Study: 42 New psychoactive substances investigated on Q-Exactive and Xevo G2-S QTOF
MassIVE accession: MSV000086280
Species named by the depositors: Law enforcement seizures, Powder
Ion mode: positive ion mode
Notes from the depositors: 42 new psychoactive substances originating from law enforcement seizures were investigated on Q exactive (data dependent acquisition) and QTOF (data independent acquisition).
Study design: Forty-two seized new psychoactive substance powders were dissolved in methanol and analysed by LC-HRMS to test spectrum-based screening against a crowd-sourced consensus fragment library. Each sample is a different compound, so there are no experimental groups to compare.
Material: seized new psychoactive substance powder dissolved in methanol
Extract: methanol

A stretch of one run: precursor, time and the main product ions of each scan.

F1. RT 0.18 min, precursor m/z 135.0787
# m/e	Relative
135.079	671
95.061	108
95.056	35
94.053	809
93.045	1000
84.032	115
83.025	34

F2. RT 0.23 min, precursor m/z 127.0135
# m/e	Relative
125.092	43
125.084	36
109.103	32
85.066	35
85.060	48
84.056	1000
81.071	59
69.993	321
67.056	31

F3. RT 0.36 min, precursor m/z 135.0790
# m/e	Relative
135.079	791
95.061	135
94.053	856
93.045	1000
84.033	119
82.054	47

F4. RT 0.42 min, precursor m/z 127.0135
# m/e	Relative
125.091	46
85.060	47
84.056	1000
69.993	224

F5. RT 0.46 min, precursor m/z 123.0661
# m/e	Relative
83.061	1000

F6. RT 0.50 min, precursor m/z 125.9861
# m/e	Relative
124.087	1000
124.041	45
120.982	48
109.066	73
102.972	139
84.960	872
84.057	49
83.062	36
83.050	32
81.071	127
56.966	45

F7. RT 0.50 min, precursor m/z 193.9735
# m/e	Relative
171.040	72
169.042	59
151.036	76
148.029	72
147.033	81
146.030	214
131.976	45
130.019	363
129.022	311
128.019	1000
118.035	76
113.964	81
112.008	47
110.010	130
105.004	126
102.022	99
101.027	55
100.025	254
89.061	95
86.994	147
82.015	77
68.984	61

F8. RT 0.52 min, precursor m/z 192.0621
# m/e	Relative
169.042	48
166.984	42
151.036	59
148.029	31
147.033	37
146.030	220
130.018	122
129.022	154
128.019	1000
118.036	47
110.010	107
105.004	83
100.025	158
86.994	76
82.015	61

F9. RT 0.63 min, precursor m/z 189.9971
# m/e	Relative
166.982	215
164.983	173
151.037	57
149.025	69
146.030	232
128.019	1000
124.960	47
122.962	44
118.035	47
110.010	109
105.004	51
100.025	132
86.993	55
82.015	50

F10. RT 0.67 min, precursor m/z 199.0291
# m/e	Relative
176.014	255
174.985	86
158.003	360
153.958	37
146.963	61
135.947	49
128.952	106
125.003	1000
106.992	496
100.076	70
97.008	174
78.998	81
74.097	242

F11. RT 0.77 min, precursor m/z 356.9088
# m/e	Relative
325.395	63
313.204	71
288.926	316
220.935	512
169.943	61
158.947	66
142.915	61
92.118	103
90.977	1000
72.975	58

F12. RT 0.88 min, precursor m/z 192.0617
# m/e	Relative
169.042	31
151.036	46
147.031	44
146.030	266
130.019	125
129.022	172
128.019	1000
118.035	62
110.010	118
105.004	70
100.025	154
86.994	80
82.015	61
59.050	101

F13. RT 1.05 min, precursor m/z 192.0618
# m/e	Relative
166.984	49
151.036	44
148.029	40
147.033	50
146.030	220
130.018	111
129.022	167
128.019	1000
118.037	50
110.010	117
105.004	63
100.025	138
86.994	70
82.015	50
68.984	34
59.050	109

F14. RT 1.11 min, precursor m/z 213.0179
# m/e	Relative
177.130	42
170.960	45
166.002	36
147.992	118
146.963	37
143.997	314
141.002	133
135.118	33
131.082	36
129.981	112
128.952	121
125.988	138
120.983	45
106.964	45
102.972	187
95.087	45
95.050	42
89.061	50
88.953	509
88.076	412
84.960	1000
81.071	42

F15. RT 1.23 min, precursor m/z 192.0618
# m/e	Relative
166.983	31
151.037	37
147.031	37
146.030	214
130.018	114
129.020	165
128.019	1000
118.035	69
110.010	129
105.004	111
100.025	215
86.993	104
82.014	66
68.984	44
59.050	111

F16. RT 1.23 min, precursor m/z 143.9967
# m/e	Relative
121.966	1000
120.024	67
103.957	67
102.971	33
88.024	115
84.960	160
79.019	93
62.930	153
59.061	33

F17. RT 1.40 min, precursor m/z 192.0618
# m/e	Relative
166.982	38
151.037	40
147.031	36
146.030	216
130.019	116
129.022	160
128.019	1000
118.035	73
110.010	117
105.004	130
100.025	231
86.994	118
82.014	62
68.984	40
59.050	94

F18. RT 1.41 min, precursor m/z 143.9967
# m/e	Relative
121.966	1000
120.024	75
103.957	60
102.971	37
88.024	133
84.960	176
79.019	123
62.930	132

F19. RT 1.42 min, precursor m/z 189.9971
# m/e	Relative
166.981	247
164.983	195
151.037	35
149.023	66
146.030	221
128.019	1000
124.960	43
122.963	35
118.037	35
110.009	108
105.004	64
100.025	125
86.993	66
82.015	39

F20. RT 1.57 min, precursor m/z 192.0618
# m/e	Relative
166.982	37
151.037	49
147.033	40
146.032	233
130.017	118
129.022	154
128.019	1000
118.035	63
110.010	131
105.005	103
101.027	36
100.025	193
86.994	97
82.014	57
68.984	47
59.050	104

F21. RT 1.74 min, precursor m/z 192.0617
# m/e	Relative
166.984	48
151.036	42
148.030	31
147.033	31
146.032	219
130.019	115
129.022	153
128.021	1000
118.035	40
110.011	110
105.005	72
100.026	130
86.994	71
82.015	38
59.051	98

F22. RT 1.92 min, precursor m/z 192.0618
# m/e	Relative
166.983	39
151.036	45
147.031	33
146.030	202
130.017	126
129.022	147
128.019	1000
118.035	61
110.009	117
105.004	121
100.025	212
86.993	100
82.014	80
68.983	43
59.050	100

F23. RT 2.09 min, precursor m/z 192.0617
# m/e	Relative
166.982	44
151.036	43
147.031	41
146.030	210
130.018	125
129.022	156
128.019	1000
118.035	40
110.010	116
105.005	70
100.025	131
86.994	70
82.015	43
59.050	89

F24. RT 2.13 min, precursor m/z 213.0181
# m/e	Relative
162.009	47
147.992	152
143.997	384
141.002	57
136.997	34
135.118	32
132.904	48
129.981	59
125.988	182
120.982	42
106.965	160
102.972	184
95.087	39
88.953	570
88.076	413
84.960	1000
81.071	36

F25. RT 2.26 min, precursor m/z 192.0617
# m/e	Relative
166.982	40
151.036	42
147.031	34
146.030	251
130.018	121
129.022	174
128.019	1000
118.035	80
110.010	132
105.004	106
101.027	34
100.025	229
86.993	103
82.015	77
68.983	46
59.050	106

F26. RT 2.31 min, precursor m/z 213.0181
# m/e	Relative
195.140	37
177.130	33
162.011	48
147.992	175
143.997	341
141.002	43
129.980	48
125.988	136
107.087	48
106.965	106
102.972	63
99.046	37
95.087	42
95.050	61
88.953	615
88.077	247
84.960	1000

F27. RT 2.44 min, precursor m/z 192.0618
# m/e	Relative
166.984	41
151.036	45
147.031	46
146.030	248
130.019	110
129.020	173
128.019	1000
118.035	49
110.009	117
105.004	71
100.025	155
86.993	72
82.015	47
59.050	101

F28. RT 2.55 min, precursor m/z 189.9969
# m/e	Relative
166.982	234
164.983	141
151.036	54
149.024	62
146.030	221
128.019	1000
124.960	65
122.962	39
118.035	35
110.009	155
105.005	60
100.025	136
86.993	61
82.014	49

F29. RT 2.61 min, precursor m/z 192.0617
# m/e	Relative
166.981	37
151.036	44
147.033	32
146.030	199
130.017	111
129.022	156
128.019	1000
118.035	66
110.010	119
105.004	109
100.025	211
86.993	99
82.015	91
68.983	35
59.050	105

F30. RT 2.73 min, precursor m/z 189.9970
# m/e	Relative
166.981	220
164.986	157
151.036	51
149.023	76
146.030	234
128.019	1000
124.960	55
118.035	47
110.010	109
105.005	46
100.025	115
86.994	44
82.015	34

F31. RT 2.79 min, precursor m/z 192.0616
# m/e	Relative
166.984	34
151.036	42
147.033	38
146.032	233
130.019	115
129.022	167
128.019	1000
118.035	48
110.010	129
105.004	73
100.025	149
86.994	69
82.015	72
59.050	113

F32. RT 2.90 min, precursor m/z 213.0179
# m/e	Relative
195.140	39
173.982	31
158.029	35
147.992	173
143.997	336
141.003	36
129.981	60
125.987	210
124.976	38
106.964	71
102.972	154
88.953	740
88.076	304
85.065	35
84.960	1000
70.066	31
69.071	33

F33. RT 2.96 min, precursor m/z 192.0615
# m/e	Relative
166.981	33
151.036	51
147.031	36
146.030	215
130.018	116
129.022	148
128.019	1000
118.035	53
110.009	122
105.004	62
100.025	142
86.994	72
82.015	44
59.050	106

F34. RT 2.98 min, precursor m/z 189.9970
# m/e	Relative
166.981	214
164.983	153
151.036	40
149.023	73
146.030	242
128.019	1000
124.960	43
122.963	33
118.035	37
110.010	116
105.004	72
100.025	121
86.994	61
82.014	53

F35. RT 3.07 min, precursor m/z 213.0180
# m/e	Relative
203.057	37
195.125	80
177.129	42
166.002	40
147.992	178
143.997	301
132.904	48
129.981	57
125.988	194
120.982	46
117.098	36
106.964	132
105.035	32
102.972	231
102.966	50
95.087	39
95.050	40
92.118	56
89.061	33
88.953	889
88.076	282
84.960	1000

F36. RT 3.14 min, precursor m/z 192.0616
# m/e	Relative
166.984	42
151.036	55
147.031	44
146.030	230
130.018	114
129.022	166
128.019	1000
118.037	54
110.010	126
105.004	69
100.025	144
86.994	72
82.015	53
59.050	87

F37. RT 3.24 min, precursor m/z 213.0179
# m/e	Relative
195.125	63
177.829	30
177.129	30
170.959	38
166.002	33
162.009	33
147.992	148
143.997	419
132.904	54
129.981	126
125.988	180
124.975	37
106.965	171
102.972	124
95.087	40
95.051	35
89.061	50
88.953	766
88.076	283
84.960	1000

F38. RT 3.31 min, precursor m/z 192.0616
# m/e	Relative
166.981	41
151.036	53
147.031	37
146.030	244
130.018	129
129.022	161
128.019	1000
118.037	42
110.010	132
105.004	70
100.025	154
86.994	66
82.015	56
59.050	87

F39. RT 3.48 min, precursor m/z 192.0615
# m/e	Relative
151.036	57
147.031	38
146.030	245
130.017	118
129.022	140
128.019	1000
118.035	61
110.009	111
105.004	67
100.025	150
86.994	83
82.014	47
59.050	78

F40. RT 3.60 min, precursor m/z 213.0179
# m/e	Relative
195.140	49
153.092	43
147.990	251
143.999	316
129.980	70
125.988	169
124.975	36
107.087	47
106.965	127
102.972	145
89.061	40
88.953	842
88.077	379
84.960	1000
81.072	41

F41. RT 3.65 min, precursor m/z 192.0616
# m/e	Relative
166.982	43
151.036	51
148.029	30
147.031	38
146.030	237
130.019	113
129.022	168
128.019	1000
118.037	43
110.010	122
105.005	68
100.025	152
86.994	73
82.014	49
59.050	80

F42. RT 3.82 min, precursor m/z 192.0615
# m/e	Relative
166.984	33
151.036	57
147.033	42
146.030	227
130.017	124
129.022	159
128.019	1000
118.035	53
110.009	124
105.004	77
100.025	151
86.994	69
82.014	49
59.050	66

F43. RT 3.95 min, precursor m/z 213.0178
# m/e	Relative
206.984	32
195.140	39
147.992	161
147.980	31
143.997	361
135.118	42
132.905	32
129.980	76
125.988	230
124.976	48
120.982	34
106.965	134
102.972	130
99.045	40
95.051	43
89.061	33
88.953	814
88.076	350
84.960	1000
81.071	46
61.892	34

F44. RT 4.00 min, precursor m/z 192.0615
# m/e	Relative
166.982	36
151.036	61
147.033	41
146.030	220
130.017	123
129.021	159
128.019	1000
118.035	42
110.009	125
105.004	66
100.025	167
86.994	70
82.014	50
59.050	81

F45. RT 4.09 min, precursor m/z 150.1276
# m/e	Relative
150.128	538
146.030	247
134.062	79
129.022	83
128.019	1000
123.016	58
118.035	172
110.010	93
105.004	241
100.025	446
89.060	584
86.994	167
82.014	101
68.984	52

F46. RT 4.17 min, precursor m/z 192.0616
# m/e	Relative
166.984	31
151.036	57
147.033	40
146.030	209
130.018	127
129.022	151
128.019	1000
118.035	39
110.010	134
105.004	79
100.025	145
86.994	70
82.015	49
59.050	81

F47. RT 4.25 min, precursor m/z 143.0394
# m/e	Relative
121.966	1000
120.025	45
103.956	71
88.024	75
79.019	123
62.930	123
59.061	45

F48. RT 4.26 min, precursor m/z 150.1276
# m/e	Relative
150.128	552
146.030	254
134.062	119
129.022	110
128.019	1000
123.015	47
118.035	190
110.009	107
105.004	251
100.025	440
89.060	646
86.993	152
82.014	92
73.066	44
68.984	47

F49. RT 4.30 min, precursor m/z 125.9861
# m/e	Relative
124.089	1000
124.078	211
124.041	44
109.066	46
102.971	55
97.066	34
85.030	36
84.960	306
83.062	47
81.071	224
81.046	34
58.066	39

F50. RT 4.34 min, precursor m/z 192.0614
# m/e	Relative
166.984	31
151.036	61
147.033	39
146.030	222
130.018	114
129.022	167
128.019	1000
118.035	43
110.009	128
105.004	75
100.025	155
86.994	62
82.015	40
59.050	77

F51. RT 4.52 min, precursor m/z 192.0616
# m/e	Relative
151.036	56
148.029	34
147.033	38
146.030	222
130.018	114
129.022	170
128.019	1000
118.035	44
110.010	123
105.004	76
100.025	133
86.994	68
82.015	51
59.050	79

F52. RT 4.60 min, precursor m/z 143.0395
# m/e	Relative
121.966	1000
120.024	38
103.957	78
88.024	111
79.019	102
62.930	130
59.061	46

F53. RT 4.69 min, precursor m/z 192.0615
# m/e	Relative
151.035	72
148.027	33
147.033	35
146.030	216
130.018	107
129.022	161
128.019	1000
118.035	47
110.009	118
105.005	78
100.025	156
86.994	68
82.014	52
59.050	77

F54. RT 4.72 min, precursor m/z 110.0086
# m/e	Relative
108.081	1000
70.066	119
69.072	103
67.055	181

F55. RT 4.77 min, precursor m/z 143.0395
# m/e	Relative
121.966	1000
120.025	38
103.957	76
88.024	83
79.019	106
62.930	142
59.061	40

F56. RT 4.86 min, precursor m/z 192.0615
# m/e	Relative
166.984	32
151.036	63
147.033	43
146.030	213
130.019	113
129.022	151
128.019	1000
118.037	54
110.010	118
105.005	79
100.025	162
86.994	66
82.015	56
59.050	76

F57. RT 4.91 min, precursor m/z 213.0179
# m/e	Relative
186.149	32
166.002	52
147.992	326
143.997	417
129.980	73
125.987	78
124.975	61
120.982	32
119.087	39
109.103	49
106.964	155
102.971	101
95.087	41
95.051	35
88.953	949
88.076	342
86.003	30
84.960	1000
71.050	44
56.049	32

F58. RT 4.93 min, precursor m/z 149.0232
# m/e	Relative
149.023	160
146.982	55
146.030	124
134.062	38
128.019	514
124.969	46
123.965	1000
118.035	69
110.010	57
105.005	80
100.025	188
89.060	234
86.994	60
82.939	34
82.015	53
73.066	49
64.928	222
59.050	44

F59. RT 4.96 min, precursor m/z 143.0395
# m/e	Relative
121.966	1000
120.024	35
103.957	77
88.024	89
79.019	105
62.930	131
59.061	36

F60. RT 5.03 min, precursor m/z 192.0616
# m/e	Relative
151.036	72
148.029	38
147.031	46
146.030	223
130.017	122
129.022	172
128.019	1000
118.035	48
110.009	115
105.004	77
100.025	163
86.994	75
82.014	48
59.050	70

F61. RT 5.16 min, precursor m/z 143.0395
# m/e	Relative
121.966	1000
120.024	33
103.957	72
88.024	163
79.019	182
70.013	41
62.930	127
59.061	36

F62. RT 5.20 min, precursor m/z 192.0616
# m/e	Relative
166.981	37
151.036	68
147.033	38
146.030	237
130.017	110
129.022	174
128.019	1000
118.035	52
110.010	120
105.004	80
100.025	144
86.994	79
82.014	59
59.050	73

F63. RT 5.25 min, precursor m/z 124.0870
# m/e	Relative
124.087	1000
122.097	580
106.067	58
96.046	25
88.025	136
84.961	75
83.062	28
79.019	113
70.014	18
56.966	65
